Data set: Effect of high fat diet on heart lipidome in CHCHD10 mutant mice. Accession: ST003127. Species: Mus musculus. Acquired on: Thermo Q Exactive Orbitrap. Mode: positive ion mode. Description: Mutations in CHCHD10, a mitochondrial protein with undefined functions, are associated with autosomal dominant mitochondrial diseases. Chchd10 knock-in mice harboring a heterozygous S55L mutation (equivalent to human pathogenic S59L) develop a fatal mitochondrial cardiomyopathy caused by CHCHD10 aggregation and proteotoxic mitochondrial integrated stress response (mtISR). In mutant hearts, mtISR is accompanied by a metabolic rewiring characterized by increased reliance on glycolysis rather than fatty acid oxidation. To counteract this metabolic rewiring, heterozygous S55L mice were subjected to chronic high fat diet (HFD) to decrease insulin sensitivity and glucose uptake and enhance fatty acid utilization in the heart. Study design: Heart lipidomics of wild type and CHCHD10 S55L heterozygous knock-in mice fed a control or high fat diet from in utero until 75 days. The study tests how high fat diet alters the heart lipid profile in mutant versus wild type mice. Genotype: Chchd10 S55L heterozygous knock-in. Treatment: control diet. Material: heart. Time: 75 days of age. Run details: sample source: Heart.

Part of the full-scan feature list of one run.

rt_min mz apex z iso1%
20.69 800.6514 3.2e6 1 58
20.69 644.5960 1.5e6 1 40
20.69 726.5405 9.3e5 1 46
20.69 920.6411 7.8e5 - -
20.69 903.6532 6.3e5 1 57
20.69 856.6069 3.9e5 - -
20.69 831.6943 3.8e5 - -
20.69 604.6025 3.1e5 - -
20.71 802.5723 3.1e6 1 48
20.71 626.5863 1.0e6 1 46
20.71 828.6894 7.0e5 - -
20.71 872.6355 6.9e5 - -
20.71 855.6649 5.3e5 - -
20.71 744.2052 4.7e5 1 62
20.73 854.6052 1.1e6 - -
20.73 836.1675 1.1e6 - -
20.73 832.6551 4.1e5 - -
20.73 912.6027 3.9e5 - -
20.75 839.6316 4.1e6 - -
20.75 775.6690 1.6e6 1 56
20.75 876.6827 6.0e5 1 80
20.75 874.6989 5.7e5 1 71
20.75 921.6445 5.4e5 - -
20.75 817.5695 5.2e5 - -
20.77 1165.7625 1.1e6 1 79
20.77 1183.7947 7.1e5 - -
20.77 874.6319 4.8e5 - -
20.77 848.6857 4.6e5 - -
20.77 752.5924 2.4e5 - -
20.79 625.5181 9.2e5 - -
20.79 855.6055 6.1e5 - -
20.79 600.5206 3.2e5 - -
20.81 385.2731 4.0e6 1 24
20.81 819.6938 1.5e6 1 63
20.81 770.6508 1.1e6 1 46
20.81 645.5436 9.5e5 1 50
20.81 822.6554 6.3e5 - -
20.81 802.6801 6.2e5 - -
20.81 647.5013 6.0e5 - -
20.81 1174.7737 4.6e5 - -
20.83 604.5775 4.6e6 - -
20.83 588.5569 3.7e6 1 39
20.83 668.5604 2.0e6 1 48
20.83 839.6963 2.0e6 1 63
20.83 569.5400 1.7e6 - -
20.83 846.6215 1.6e6 1 56
20.83 1182.7927 1.1e6 - -
20.83 345.3266 8.8e5 - -
20.83 647.6299 4.9e5 1 39
20.83 651.5350 4.0e5 - -
20.83 871.6191 4.0e5 - -
20.83 851.6739 3.8e5 - -
20.85 806.5693 5.6e5 - -
20.85 648.5545 5.4e5 - -
20.85 785.5894 4.9e5 - -
20.85 918.7588 4.5e5 - -
20.86 732.5858 3.4e6 1 47
20.86 1198.0868 1.2e6 1 45
20.86 706.5731 1.1e6 1 42
20.86 877.6399 8.4e5 1 56
20.86 890.6580 7.1e5 - -
20.86 755.5762 4.8e5 - -
20.86 886.5858 3.9e5 - -
20.86 663.4777 2.8e5 - -
20.88 609.5330 1.3e6 - -
20.88 810.1510 8.5e5 - -
20.90 783.6092 2.8e6 - -
20.90 848.6170 9.6e5 - -
20.90 732.6249 8.5e5 1 53
20.90 673.5142 3.8e5 - -
20.90 821.6477 3.3e5 - -
20.92 894.6273 1.3e6 1 58
20.92 388.3416 8.4e5 - -
20.92 762.6371 6.5e5 1 58
20.92 996.7334 5.6e5 1 40
20.92 598.5407 4.4e5 - -
20.92 796.6643 2.9e5 - -
20.92 735.5723 2.6e5 - -
20.94 864.6451 1.2e6 1 57
20.94 1187.7484 6.0e5 1 52
20.94 867.6074 2.9e5 - -
20.96 568.5661 2.9e6 1 43
20.96 779.5756 8.7e5 - -
20.96 1173.7685 7.8e5 1 46
20.96 904.6803 7.7e5 1 52
20.96 590.5475 5.8e5 1 46
20.96 807.5717 3.9e5 - -
20.96 685.4348 2.6e5 - -
20.96 795.6333 2.6e5 - -
20.96 631.4690 2.3e5 - -
20.98 603.5328 7.9e5 1 37
20.98 615.4958 4.7e5 1 54
20.98 742.6168 3.6e5 1 63
20.98 903.6527 3.1e5 - -
21.00 712.5850 1.9e6 - -
21.00 717.5420 8.6e5 1 51
21.00 832.6199 5.1e5 1 36
21.00 490.4251 4.9e5 - -
21.00 997.3082 4.9e5 1 76
21.00 996.3093 4.0e5 - -
21.00 822.6427 3.2e5 - -
21.00 599.5029 3.2e5 - -
21.00 1050.7722 3.2e5 - -
21.00 800.5533 2.9e5 - -
21.02 670.5761 4.7e6 1 43
21.02 653.5498 4.3e6 1 45
21.02 675.5317 2.7e6 1 48
21.02 669.5446 2.2e6 1 41
21.02 665.4898 2.1e6 1 41
21.02 341.3046 1.9e6 1 26
21.02 609.5233 1.8e6 - -
21.02 713.5865 1.4e6 - -
21.02 902.6989 9.3e5 1 63
21.02 311.2365 7.5e5 - -
21.02 771.6360 7.0e5 1 41
21.02 635.5396 6.7e5 - -
21.02 728.6182 4.2e5 1 60
21.02 610.1836 4.2e5 - -
21.02 918.6929 2.8e5 1 60
21.04 850.6307 8.1e5 - -
21.04 536.1651 3.8e5 1 47
21.04 822.5977 3.8e5 1 50
21.06 800.6164 1.6e6 - -
21.06 909.7066 8.8e5 1 65
21.06 828.6474 6.3e5 1 65
21.06 756.6337 4.6e5 1 61
21.06 655.5266 3.3e5 - -
21.06 624.6014 3.3e5 - -
21.06 681.6863 3.2e5 - -
21.06 1182.1063 3.2e5 1 75
21.06 544.5446 3.0e5 - -
21.06 785.2318 2.5e5 - -
21.08 602.5475 4.7e6 1 32
21.08 663.5746 3.6e6 1 27
21.08 667.5264 3.6e6 1 45
21.08 806.6045 3.6e6 1 54
21.08 709.5151 1.5e6 1 48
21.08 624.5555 1.1e6 1 43
21.08 650.5708 1.0e6 1 31
21.08 878.6983 9.7e5 - -
21.08 828.5875 9.4e5 1 59
21.08 818.5642 6.3e5 1 47
21.08 894.6925 5.4e5 1 71
21.08 782.6484 4.1e5 1 48
21.08 728.5998 3.1e5 - -
21.08 664.6269 2.6e5 - -
21.08 812.5539 2.5e5 - -
21.08 850.5684 2.3e5 - -
21.10 796.5822 2.9e6 1 47
21.10 770.5661 2.1e6 1 45
21.10 758.6023 1.4e6 1 46
21.10 632.5974 1.3e6 1 43
21.10 683.5005 1.1e6 1 45
21.10 671.5573 5.6e5 1 68
21.10 629.5120 5.6e5 - -
21.10 1145.1249 3.5e5 1 80
21.10 655.5831 3.5e5 - -
21.10 745.6213 3.2e5 - -
21.10 290.2685 2.8e5 - -
21.10 1167.1068 2.6e5 - -
21.12 982.7155 1.9e6 1 64
21.12 612.5915 9.5e5 1 38
21.12 310.3100 5.4e5 - -
21.12 931.6890 4.0e5 1 75
21.12 634.5744 3.2e5 - -
21.14 638.6552 4.5e6 1 43
21.14 1130.1251 3.6e6 1 83
21.14 623.6191 2.2e6 - -
21.14 609.6041 2.1e6 1 37
21.14 960.7332 1.9e6 1 47
21.14 603.5225 1.7e6 1 40
21.14 824.6152 1.5e6 - -
21.14 1152.1071 1.3e6 1 85
21.14 853.6864 7.0e5 1 22
21.14 282.2790 6.6e5 - -
21.14 876.6836 6.3e5 1 69
21.14 720.6715 3.8e5 - -
21.14 769.4223 3.6e5 - -
21.14 281.2946 2.8e5 - -
21.14 639.4740 2.5e5 - -
21.16 624.6418 2.4e6 1 48
21.16 838.6815 1.2e6 1 25
21.16 610.6279 9.1e5 1 50
21.16 1136.8019 6.0e5 1 61
21.16 1158.7843 5.8e5 1 76
21.16 1171.1408 5.6e5 1 88
21.16 1193.1227 4.2e5 1 105
21.16 623.5004 3.7e5 - -
21.16 1056.8284 3.3e5 - -
21.18 810.6821 4.6e6 1 51
21.18 783.6082 1.7e6 - -
21.18 387.2889 1.2e6 1 28
21.18 792.6684 1.2e6 1 57
21.18 848.6374 1.1e6 1 45
21.18 618.5452 6.0e5 1 41
21.18 650.6180 5.5e5 1 47
21.18 744.5895 3.5e5 1 67
21.18 630.6173 2.6e5 - -
21.18 309.3259 2.3e5 - -
21.20 804.6463 2.3e6 1 49
21.20 849.6810 9.4e5 1 53
21.20 707.7021 3.8e5 1 52
21.22 654.5787 6.1e5 - -
21.22 693.6868 3.0e5 - -
21.22 569.5723 2.9e5 - -
21.24 880.6765 9.9e5 1 60
21.24 698.5921 8.0e5 1 49
21.24 624.6212 2.7e5 - -
21.26 830.6620 3.8e6 1 54
21.26 833.7090 1.8e6 1 50
21.26 822.6221 1.4e6 - -
21.26 800.6526 6.4e5 - -
21.28 839.6384 3.3e6 1 55
21.28 766.6545 2.1e6 1 57
21.28 908.6428 1.6e6 1 47
21.28 774.6369 1.2e6 1 52
21.28 811.6628 1.2e6 1 64
21.28 858.6359 6.6e5 1 66
21.28 881.6236 4.4e5 - -
21.28 604.6014 3.7e5 - -
21.28 855.6925 3.6e5 - -
21.28 1010.7487 3.6e5 - -
21.28 622.6128 2.5e5 - -
21.30 891.6543 8.9e5 1 37
21.30 824.1665 6.0e5 - -
21.30 862.6307 4.3e5 1 60
21.30 1010.5988 2.8e5 - -
21.30 802.5854 2.7e5 - -
21.30 883.6225 2.6e5 - -
21.30 724.6080 2.4e5 - -
21.32 878.6986 2.1e6 1 52
21.32 719.5571 5.8e5 1 57
21.32 704.6171 5.3e5 1 50
21.32 553.3894 3.8e5 - -
21.32 882.6891 3.1e5 1 52
21.32 900.6004 2.6e5 - -
21.32 993.6213 2.5e5 - -
21.34 714.6030 2.0e6 1 54
21.34 607.4696 1.8e6 1 34
21.34 1167.7800 9.0e5 1 80
21.34 1190.7668 4.8e5 - -
21.34 1160.0026 3.6e5 1 63
21.34 910.6486 3.5e5 - -
21.34 666.5821 3.5e5 - -
21.34 676.5861 3.3e5 - -
21.34 861.6405 2.9e5 - -
21.34 754.6539 2.4e5 - -
21.36 1186.0168 1.5e6 1 94
21.36 361.2732 1.1e6 1 38
21.36 1184.8066 9.4e5 1 47
21.36 784.6211 7.2e5 1 52
21.36 746.6395 6.0e5 1 47
21.36 569.5140 4.9e5 - -
21.36 677.5468 4.4e5 1 62
21.36 287.2365 4.3e5 - -
21.36 625.5165 3.4e5 - -
21.36 882.6232 2.9e5 - -
21.38 595.5291 4.8e6 1 40
21.38 646.5760 4.2e6 1 46
21.38 808.6197 3.9e6 1 48
21.38 655.5649 1.5e6 1 59
21.38 672.5915 1.3e6 1 47
21.38 694.5453 8.6e5 - -
21.38 798.6336 7.1e5 1 52
21.38 832.6185 6.8e5 1 71
21.38 895.6784 5.7e5 1 71
21.38 671.5588 4.9e5 1 50
21.38 620.5604 4.8e5 - -
21.38 535.5080 3.7e5 - -
21.38 752.5043 3.1e5 - -
21.38 679.4807 2.9e5 - -
21.38 585.5237 2.9e5 - -
21.38 265.2522 2.4e5 - -
21.39 651.5314 2.3e6 1 50
21.39 912.7064 2.2e6 1 62
21.39 1189.7629 5.9e5 - -
21.39 654.6030 4.4e5 1 44
21.39 675.4691 2.7e5 - -
21.41 784.5847 4.5e6 1 50
21.41 768.5534 3.0e6 - -
21.41 792.5526 2.9e6 1 63
21.41 856.6774 2.5e6 1 60
21.41 782.5686 2.4e6 1 45
21.41 725.3958 2.2e6 1 32
21.41 806.5688 2.0e6 1 51
21.41 808.5819 1.9e6 1 45
21.41 734.5681 1.8e6 1 41
21.41 918.6957 1.4e6 1 78
21.41 852.6827 1.2e6 1 56
21.41 830.6025 8.5e5 1 54
21.41 702.4883 7.8e5 1 38
21.41 832.5838 6.7e5 - -
21.41 790.5371 6.5e5 - -
21.41 766.5378 5.5e5 - -
21.41 774.5414 4.8e5 - -
21.41 746.3249 4.2e5 - -
21.41 772.5850 4.2e5 - -
21.41 917.6629 4.1e5 - -
21.41 778.5735 3.5e5 - -
21.41 666.6027 3.1e5 - -
21.41 311.2577 3.1e5 - -
21.41 474.4021 2.4e5 - -
21.43 680.6181 7.3e5 1 55
21.43 711.5138 4.9e5 1 59
21.43 591.5816 2.4e5 - -
21.45 701.4850 3.3e5 - -
21.47 728.5043 9.0e5 1 57
21.47 1072.3267 3.6e5 - -
21.47 582.5818 2.4e5 - -
21.49 810.6363 1.8e6 1 52
21.49 751.5617 7.0e5 - -
21.49 854.6977 6.6e5 1 61
21.49 365.3046 4.3e5 - -
21.49 712.6081 4.2e5 - -
21.49 700.5880 3.7e5 - -
21.49 1070.8439 3.5e5 - -
21.49 1071.3279 3.1e5 - -
21.49 1070.3260 2.5e5 - -
21.51 669.5418 4.9e6 1 41
21.51 746.6072 3.6e6 1 57
21.51 1193.7958 1.3e6 1 66
21.51 686.5207 6.1e5 1 29
21.51 670.5751 4.6e5 1 39
21.51 1185.0699 2.5e5 - -
21.53 632.5375 3.2e6 1 55
21.53 974.7495 2.0e6 1 63
21.53 996.7309 1.4e6 1 56
21.53 647.5598 1.1e6 - -
21.53 834.6360 6.6e5 1 47
21.53 367.3204 5.5e5 - -
21.53 701.5423 5.3e5 1 52
21.53 1084.8584 4.4e5 1 88
21.53 552.5716 4.3e5 1 39
21.53 645.5645 3.3e5 - -
21.55 695.7015 3.3e6 1 58
21.55 681.6858 2.8e6 1 51
21.55 1188.1559 2.5e6 1 90
21.55 684.5693 2.1e6 1 50
21.55 638.6170 2.0e6 1 37
21.55 558.5608 1.6e6 1 39
21.55 578.6590 1.2e6 1 54
21.55 652.6344 1.2e6 1 38
21.55 690.6497 1.2e6 1 49
21.55 719.7024 6.3e5 1 48
21.55 264.2681 4.5e5 - -
21.55 753.5715 3.4e5 - -
21.57 337.2732 3.9e6 1 24
21.57 747.7327 2.0e6 1 60
21.57 733.7170 1.7e6 1 48
21.57 667.6667 9.7e5 1 47
21.57 1052.7884 9.6e5 1 72
21.57 561.5241 9.6e5 1 35
21.57 606.5529 8.5e5 1 28
21.57 601.5173 8.5e5 1 51
21.57 704.6652 5.8e5 1 60
21.57 610.5928 5.6e5 1 45
21.57 786.6796 2.8e5 - -
21.57 740.6168 2.5e5 - -
21.59 758.6047 3.1e6 1 47
21.59 579.5346 1.5e6 1 42
21.59 622.5769 8.2e5 1 40
21.59 828.6819 6.0e5 - -
21.59 1057.7432 4.1e5 - -
21.59 596.5619 4.0e5 1 46
21.59 882.6937 2.7e5 - -
21.61 863.6965 3.4e5 1 47
21.63 721.7171 3.0e6 1 54
21.63 732.5892 2.7e6 1 40
21.63 841.7148 2.6e6 1 54
21.63 707.7018 2.3e6 1 53
21.63 714.6032 9.5e5 1 55
21.63 584.5764 9.3e5 1 40
21.63 754.5713 6.6e5 1 39
21.63 719.5579 3.1e5 1 52
21.63 727.5568 2.9e5 1 64
21.63 262.2525 2.9e5 - -
21.63 727.6269 2.6e5 - -
21.63 626.6073 2.4e5 - -
21.65 894.6934 3.8e6 1 59
21.65 803.6992 3.7e6 1 49
21.65 658.5528 2.9e6 1 48
21.65 664.6324 2.1e6 1 53
21.65 693.6859 8.7e5 1 39
21.65 866.6603 6.6e5 1 52
21.65 752.6393 2.8e5 - -
21.67 693.5425 2.4e6 1 44
21.67 655.5655 1.2e6 1 53
21.67 874.6525 1.1e6 1 61
21.67 780.6696 1.1e6 1 69
21.67 830.7065 7.5e5 - -
21.67 852.6869 5.7e5 - -
21.67 825.6803 5.5e5 1 52
21.67 774.6364 4.0e5 1 45
21.67 783.6070 3.0e5 - -
21.67 775.7026 2.8e5 - -
21.69 798.6812 3.8e6 1 49
21.69 820.6631 3.6e6 1 42
21.69 678.6506 1.1e6 1 56
21.69 709.5157 9.5e5 1 48
21.69 1026.7731 5.4e5 1 51
